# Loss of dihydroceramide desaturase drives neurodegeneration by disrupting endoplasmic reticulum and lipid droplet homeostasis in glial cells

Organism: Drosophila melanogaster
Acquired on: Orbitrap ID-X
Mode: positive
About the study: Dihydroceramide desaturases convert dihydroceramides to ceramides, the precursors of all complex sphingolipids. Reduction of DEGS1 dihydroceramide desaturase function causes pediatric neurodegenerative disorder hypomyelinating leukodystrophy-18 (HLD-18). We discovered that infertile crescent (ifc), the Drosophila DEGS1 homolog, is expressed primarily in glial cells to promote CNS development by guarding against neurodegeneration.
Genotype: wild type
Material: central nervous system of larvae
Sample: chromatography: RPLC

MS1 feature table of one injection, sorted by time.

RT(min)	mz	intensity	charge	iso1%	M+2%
0.42	940.757	4.7e4	-	-	-
0.42	273.955	3.2e4	-	-	-
0.52	490.817	3.7e4	-	-	-
0.55	431.909	3.5e4	-	-	-
0.61	1056.791	4.1e4	-	-	-
0.63	490.817	5.8e4	-	-	-
0.63	513.843	4.8e4	-	-	-
0.65	704.863	1.5e5	-	-	-
0.66	1254.737	3.3e4	-	-	-
0.71	279.093	3.4e4	-	-	-
0.71	1116.721	2.7e4	-	-	-
0.74	312.920	3.7e4	-	-	-
0.74	508.828	3.1e4	-	-	-
0.74	495.796	2.9e4	-	-	-
0.74	288.920	2.5e4	-	-	-
0.74	334.902	2.4e4	-	-	-
0.77	466.817	3.8e4	1	20	-
0.77	480.834	2.5e4	1	26	-
0.78	581.811	1.3e5	-	-	-
0.78	490.817	1.0e5	1	18	7
0.78	513.843	5.8e4	1	15	-
0.78	479.850	3.7e4	1	25	-
0.78	494.812	2.9e4	-	-	-
0.78	503.850	2.6e4	1	30	-
0.78	273.917	5.4e4	-	-	-
0.79	408.855	4.4e4	-	-	-
0.80	430.837	2.9e4	-	-	-
0.84	462.967	4.6e4	1	12	-
0.84	448.915	3.2e4	-	-	-
0.84	420.920	3.1e4	-	-	-
1.07	694.780	2.5e4	-	-	-
1.19	465.904	4.1e4	-	-	-
1.19	757.775	4.0e4	-	-	-
1.19	779.757	2.8e4	-	-	-
1.21	608.089	1.7e5	1	19	4
1.21	784.053	5.8e4	1	20	-
1.21	630.071	4.0e4	1	19	-
1.21	806.035	3.1e4	1	18	-
1.21	960.017	2.6e4	-	-	-
1.22	653.147	3.2e4	1	21	-
1.23	405.010	5.0e4	-	-	-
1.23	1038.026	2.6e4	-	-	-
1.23	840.080	8.7e4	1	27	-
1.23	385.342	4.9e4	1	29	-
1.23	1016.044	4.1e4	1	21	-
1.23	686.098	4.0e4	1	30	-
1.23	265.196	3.9e4	2	29	-
1.23	315.204	3.2e4	2	33	-
1.23	862.062	3.1e4	1	31	-
1.24	529.385	7.3e4	1	33	-
1.24	424.306	4.0e4	1	31	-
1.25	221.170	1.5e5	2	26	-
1.25	489.115	9.3e4	1	15	-
1.25	437.001	5.7e4	-	-	-
1.25	364.065	4.3e4	-	-	-
1.25	612.965	4.1e4	-	-	-
1.25	447.068	4.1e4	-	-	-
1.25	418.990	3.0e4	-	-	-
1.25	260.053	3.0e4	-	-	-
1.25	788.929	2.6e4	-	-	-
1.25	525.018	2.6e4	-	-	-
1.25	203.081	2.5e4	-	-	-
1.25	428.037	1.6e5	1	10	-
1.25	458.983	5.2e4	-	-	-
1.25	634.947	4.2e4	-	-	-
1.25	349.054	3.5e4	-	-	-
1.25	348.985	3.1e4	-	-	-
1.25	684.256	3.1e4	-	-	-
1.25	306.095	2.5e4	-	-	-
1.26	283.019	1.5e5	1	8	-
1.26	362.759	8.7e4	2	47	-
1.26	345.238	7.3e4	1	18	-
1.26	455.348	6.4e4	1	22	-
1.26	239.225	6.1e4	-	-	-
1.26	352.063	6.0e4	-	-	-
1.26	406.785	4.5e4	2	51	-
1.26	480.965	4.3e4	-	-	-
1.26	804.513	4.2e4	-	-	-
1.26	565.325	3.6e4	1	32	-
1.26	216.063	3.2e4	-	-	-
1.26	456.793	3.2e4	2	55	-
1.26	324.059	2.8e4	-	-	-
1.26	241.222	2.6e4	-	-	-
1.26	503.824	2.5e4	-	-	-
1.27	768.537	1.1e5	1	42	-
1.27	535.351	1.1e5	1	29	32
1.27	424.755	5.3e4	2	53	-
1.27	440.863	4.5e4	-	-	-
1.27	370.052	3.9e4	-	-	-
1.27	349.118	3.8e4	-	-	-
1.27	318.912	3.8e4	-	-	-
1.27	322.212	3.3e4	-	-	-
1.27	202.184	3.2e4	-	-	-
1.27	392.949	2.9e4	-	-	-
1.27	256.850	2.7e4	-	-	-
1.27	340.894	1.2e5	-	-	-
1.27	250.191	1.1e5	2	28	-
1.27	460.853	6.2e4	-	-	-
1.27	496.349	4.8e4	-	-	-
1.27	563.051	4.3e4	-	-	-
1.27	424.960	4.0e4	-	-	-
1.27	336.944	3.5e4	-	-	-
1.28	362.876	1.6e5	-	-	-
1.28	502.824	1.4e5	-	-	-
1.28	524.806	1.0e5	-	-	-
1.28	276.217	9.7e4	1	15	-
1.28	482.835	9.7e4	-	-	-
1.28	605.023	8.0e4	-	-	-
1.28	622.783	7.9e4	-	-	-
1.28	602.793	4.8e4	-	-	-
1.28	724.981	3.5e4	-	-	-
1.28	290.002	2.8e4	-	-	-
1.29	582.765	3.9e4	-	-	-
1.29	546.788	3.7e4	-	-	-
1.29	464.803	3.3e4	-	-	-
1.29	604.747	3.3e4	-	-	-
1.29	493.996	2.5e4	-	-	-
1.30	426.829	1.1e5	-	-	-
1.30	484.788	9.1e4	-	-	-
1.30	462.806	8.0e4	-	-	-
1.30	305.001	7.7e4	-	-	-
1.30	542.747	6.8e4	-	-	-
1.30	660.661	5.7e4	-	-	-
1.30	520.765	5.2e4	-	-	-
1.30	602.702	5.1e4	-	-	-
1.30	600.705	5.1e4	-	-	-
1.30	244.896	5.0e4	-	-	-
1.30	216.985	5.0e4	-	-	-
1.30	718.620	4.7e4	-	-	-
1.30	658.664	4.7e4	-	-	-
1.30	506.770	4.6e4	-	-	-
1.30	504.817	4.5e4	-	-	-
1.30	544.744	4.2e4	-	-	-
1.30	662.706	3.8e4	-	-	-
1.30	662.982	3.2e4	-	-	-
1.30	522.762	3.2e4	-	-	-
1.30	716.623	3.2e4	-	-	-
1.30	968.442	3.2e4	-	-	-
1.30	453.924	3.1e4	-	-	-
1.30	564.729	3.1e4	-	-	-
1.30	486.785	3.0e4	-	-	-
1.30	684.964	2.8e4	-	-	-
1.30	230.964	2.6e4	-	-	-
1.30	600.981	7.5e4	-	-	-
1.30	460.762	7.2e4	-	-	-
1.30	542.699	6.4e4	-	-	-
1.30	752.710	6.3e4	-	-	-
1.30	757.665	6.2e4	-	-	-
1.30	602.978	5.6e4	-	-	-
1.30	483.020	4.8e4	-	-	-
1.30	680.922	4.2e4	-	-	-
1.30	578.676	3.7e4	-	-	-
1.30	420.835	3.0e4	-	-	-
1.32	692.549	1.8e5	-	-	-
1.32	518.673	1.8e5	-	-	-
1.32	540.978	1.8e5	-	-	-
1.32	688.554	1.7e5	-	-	-
1.32	342.800	1.7e5	-	-	-
1.32	374.037	1.7e5	-	-	-
1.32	570.640	1.7e5	-	-	-
1.32	400.806	1.6e5	-	-	-
1.32	550.608	1.6e5	-	-	-
1.32	656.619	1.6e5	-	-	-
1.32	748.510	1.5e5	-	-	-
1.32	608.567	1.5e5	-	-	-
1.32	782.442	1.5e5	-	-	-
1.32	546.614	1.4e5	-	-	-
1.32	656.895	1.4e5	-	-	-
1.32	780.445	1.4e5	-	-	-
1.32	658.616	1.3e5	-	-	-
1.32	460.714	1.3e5	-	-	-
1.32	600.658	1.3e5	-	-	-
1.32	842.445	1.3e5	-	-	-
1.32	333.965	1.2e5	-	-	-
1.32	844.442	1.2e5	-	-	-
1.32	370.741	1.2e5	-	-	-
1.32	784.439	1.2e5	-	-	-
1.32	538.705	1.2e5	-	-	-
1.32	866.424	1.2e5	-	-	-
1.32	486.658	1.2e5	-	-	-
1.32	604.572	1.2e5	-	-	-
1.32	366.826	1.2e5	-	-	-
1.32	344.844	1.2e5	-	-	-
1.32	772.533	1.1e5	-	-	-
1.32	481.023	1.1e5	-	-	-
1.32	402.803	1.1e5	-	-	-
1.32	260.027	1.1e5	-	-	-
1.32	750.507	1.1e5	-	-	-
1.32	864.427	1.0e5	-	-	-
1.32	714.578	1.0e5	-	-	-
1.32	628.599	1.0e5	-	-	-
1.32	846.439	1.0e5	-	-	-
1.32	770.535	1.0e5	-	-	-
1.32	300.876	1.0e5	-	-	-
1.32	746.513	9.9e4	-	-	-
1.32	596.664	9.9e4	-	-	-
1.32	543.023	9.7e4	-	-	-
1.32	610.563	9.7e4	-	-	-
1.32	767.576	9.7e4	-	-	-
1.32	904.445	9.7e4	-	-	-
1.32	777.487	9.6e4	-	-	-
1.32	322.858	9.6e4	-	-	-
1.32	666.525	9.6e4	-	-	-
1.32	774.530	9.4e4	-	-	-
1.32	355.947	9.2e4	-	-	-
1.32	376.732	9.1e4	-	-	-
1.32	241.155	9.0e4	-	-	-
1.32	494.646	9.0e4	-	-	-
1.32	320.865	8.9e4	-	-	-
1.32	779.484	8.9e4	-	-	-
1.32	716.575	8.8e4	-	-	-
1.32	436.688	8.5e4	-	-	-
1.32	318.773	8.4e4	-	-	-
1.32	565.005	8.4e4	-	-	-
1.32	924.383	8.1e4	-	-	-
1.32	585.374	8.1e4	-	-	-
1.32	442.816	8.1e4	-	-	-
1.32	552.605	7.8e4	-	-	-
1.32	266.878	7.8e4	-	-	-
1.32	694.545	7.8e4	-	-	-
1.32	868.421	7.4e4	-	-	-
1.32	622.963	7.2e4	-	-	-
1.32	984.338	7.2e4	-	-	-
1.32	982.341	7.1e4	-	-	-
1.32	311.983	7.1e4	-	-	-
1.32	778.448	7.1e4	-	-	-
1.32	654.622	7.1e4	-	-	-
1.32	384.858	7.1e4	-	-	-
1.32	980.344	7.0e4	-	-	-
1.32	636.587	7.0e4	-	-	-
1.32	862.430	6.9e4	-	-	-
1.32	740.878	6.9e4	-	-	-
1.32	484.741	6.8e4	-	-	-
1.32	840.448	6.7e4	-	-	-
1.32	752.504	6.7e4	-	-	-
1.32	224.906	6.4e4	-	-	-
1.32	769.573	6.3e4	-	-	-
1.32	330.227	6.1e4	-	-	-
1.32	578.628	6.1e4	-	-	-
1.32	402.756	6.0e4	-	-	-
1.32	654.898	6.0e4	-	-	-
1.32	518.720	5.9e4	-	-	-
1.32	445.841	5.9e4	-	-	-
1.32	682.919	5.8e4	-	-	-
1.32	447.838	5.6e4	-	-	-
1.32	922.386	5.6e4	-	-	-
1.32	926.380	5.5e4	-	-	-
1.32	765.579	5.5e4	-	-	-
1.32	576.679	5.4e4	-	-	-
1.32	776.527	5.4e4	-	-	-
1.32	260.815	5.3e4	-	-	-
1.32	774.810	5.2e4	-	-	-
1.32	542.975	5.1e4	-	-	-
1.32	718.572	5.1e4	-	-	-
1.32	986.335	5.0e4	-	-	-
1.32	658.893	4.9e4	-	-	-
1.32	471.864	4.8e4	-	-	-
1.32	808.513	4.6e4	-	-	-
1.32	382.813	4.5e4	-	-	-
1.32	391.780	4.5e4	-	-	-
1.32	258.865	4.2e4	-	-	-
1.32	500.775	4.1e4	-	-	-
1.32	238.967	4.0e4	-	-	-
1.32	391.924	4.0e4	-	-	-
1.32	624.960	3.9e4	-	-	-
1.32	602.654	3.8e4	-	-	-
1.32	505.796	3.8e4	-	-	-
1.32	714.854	3.7e4	-	-	-
1.32	476.748	3.6e4	-	-	-
1.32	426.782	3.3e4	-	-	-
1.32	324.808	1.8e5	-	-	-
1.32	442.722	1.6e5	-	-	-
1.32	540.702	1.6e5	-	-	-
1.32	266.850	1.5e5	-	-	-
1.32	264.852	1.4e5	-	-	-
1.32	508.713	1.4e5	-	-	-
1.32	322.811	1.4e5	-	-	-
1.32	380.770	1.3e5	-	-	-
1.32	498.684	1.3e5	-	-	-
1.32	500.681	1.3e5	-	-	-
1.32	384.764	1.3e5	-	-	-
1.32	478.702	1.2e5	-	-	-
1.32	566.671	1.1e5	-	-	-
1.32	438.728	1.1e5	-	-	-
1.32	360.238	1.0e5	-	-	-
1.32	362.785	1.0e5	-	-	-
1.32	360.788	9.7e4	-	-	-
1.32	464.752	9.5e4	-	-	-
1.32	326.805	9.5e4	-	-	-
1.32	273.962	9.1e4	-	-	-
1.32	549.010	8.9e4	-	-	-
1.32	524.708	8.6e4	-	-	-
1.32	458.765	8.4e4	-	-	-
1.32	444.719	8.4e4	-	-	-
1.32	198.862	8.4e4	-	-	-
1.32	556.643	8.2e4	-	-	-
1.32	558.640	8.1e4	-	-	-
1.32	258.170	7.6e4	-	-	-
1.32	634.659	7.6e4	-	-	-
1.32	664.528	7.4e4	-	-	-
1.32	624.630	7.2e4	-	-	-
1.32	413.906	7.1e4	-	-	-
1.32	506.716	7.1e4	3	77	-
1.32	418.746	6.8e4	-	-	-
1.32	526.705	6.8e4	-	-	-
1.32	626.627	6.7e4	-	-	-
1.32	570.666	6.6e4	-	-	-
1.32	640.625	6.6e4	-	-	-
1.32	642.622	6.4e4	-	-	-
1.32	502.678	6.3e4	-	-	-
1.32	284.841	6.2e4	-	-	-
1.32	329.923	6.1e4	-	-	-
1.32	536.661	6.0e4	-	-	-
1.32	694.614	6.0e4	-	-	-
1.32	618.595	6.0e4	-	-	-
1.32	420.743	5.9e4	-	-	-
1.32	480.699	5.8e4	-	-	-
1.32	476.705	5.4e4	-	-	-
1.32	616.598	5.3e4	-	-	-
1.32	380.816	5.3e4	-	-	-
1.32	692.617	5.2e4	-	-	-
1.32	522.711	5.1e4	-	-	-
1.32	560.637	5.1e4	-	-	-
1.32	551.007	5.0e4	-	-	-
1.32	306.823	4.9e4	-	-	-
1.32	386.761	4.7e4	-	-	-
1.32	580.670	4.6e4	-	-	-
1.32	700.580	4.6e4	-	-	-
1.32	564.674	4.4e4	-	-	-
1.32	320.933	3.9e4	-	-	-
1.32	310.905	3.8e4	-	-	-
1.32	257.949	3.7e4	-	-	-
1.32	300.217	3.3e4	-	-	-
1.32	529.823	3.2e4	-	-	-
1.33	576.700	1.5e5	-	-	-
1.33	466.749	1.3e5	-	-	-
1.33	516.745	1.3e5	-	-	-
1.33	462.780	1.3e5	-	-	-
1.33	452.751	1.2e5	-	-	-
1.33	510.710	1.2e5	-	-	-
1.33	448.757	1.1e5	-	-	-
1.33	578.697	1.1e5	-	-	-
1.33	568.668	9.7e4	-	-	-
1.33	646.685	8.7e4	-	-	-
1.33	702.646	7.4e4	-	-	-
1.33	704.643	7.3e4	-	-	-
1.33	468.746	6.3e4	-	-	-
1.33	512.707	6.0e4	-	-	-
1.33	582.666	5.9e4	-	-	-
1.33	672.635	4.7e4	-	-	-
1.33	584.663	4.4e4	-	-	-
1.33	522.736	4.3e4	-	-	-
1.33	660.613	3.6e4	-	-	-
1.34	394.793	1.5e5	-	-	-
1.34	520.739	1.4e5	-	-	-
1.34	588.726	1.4e5	-	-	-
1.34	712.675	1.1e5	-	-	-
1.34	554.721	9.6e4	-	-	-
1.34	406.793	9.6e4	-	-	-
1.34	546.689	9.6e4	-	-	-
1.34	636.656	7.7e4	-	-	-
1.34	534.736	7.6e4	-	-	-
1.34	574.703	7.4e4	-	-	-
1.34	650.654	6.6e4	-	-	-
1.34	642.691	6.4e4	-	-	-
1.34	286.881	6.0e4	-	-	-
1.34	770.634	5.9e4	-	-	-
1.34	782.660	5.8e4	-	-	-
1.34	532.739	5.6e4	-	-	-
1.34	544.693	5.5e4	-	-	-
1.34	660.682	4.9e4	-	-	-
1.34	850.647	4.5e4	-	-	-
1.34	590.723	3.1e4	-	-	-
1.34	426.851	1.8e5	-	-	-
1.34	433.093	1.8e5	-	-	-
1.34	732.733	1.7e5	-	-	-
1.34	722.704	1.7e5	-	-	-
1.34	334.837	1.7e5	-	-	-
1.34	404.821	1.6e5	-	-	-
1.34	290.876	1.6e5	-	-	-
1.34	380.845	1.5e5	-	-	-
1.34	564.750	1.5e5	-	-	-
1.34	730.736	1.5e5	-	-	-
1.34	566.747	1.5e5	-	-	-
1.34	790.691	1.5e5	-	-	-
1.34	314.855	1.4e5	-	-	-
1.34	438.804	1.4e5	-	-	-
1.34	644.688	1.4e5	-	-	-
1.34	598.755	1.4e5	-	-	-
1.34	416.822	1.4e5	-	-	-
1.34	608.784	1.4e5	-	-	-
1.34	657.367	1.4e5	1	28	-
1.34	556.718	1.4e5	-	-	-
1.34	584.732	1.4e5	-	-	-
1.34	540.796	1.4e5	-	-	-
1.34	370.817	1.3e5	-	-	-
1.34	472.809	1.3e5	-	-	-
1.34	408.790	1.3e5	-	-	-
1.34	220.019	1.3e5	-	-	-
1.34	484.810	1.2e5	-	-	-
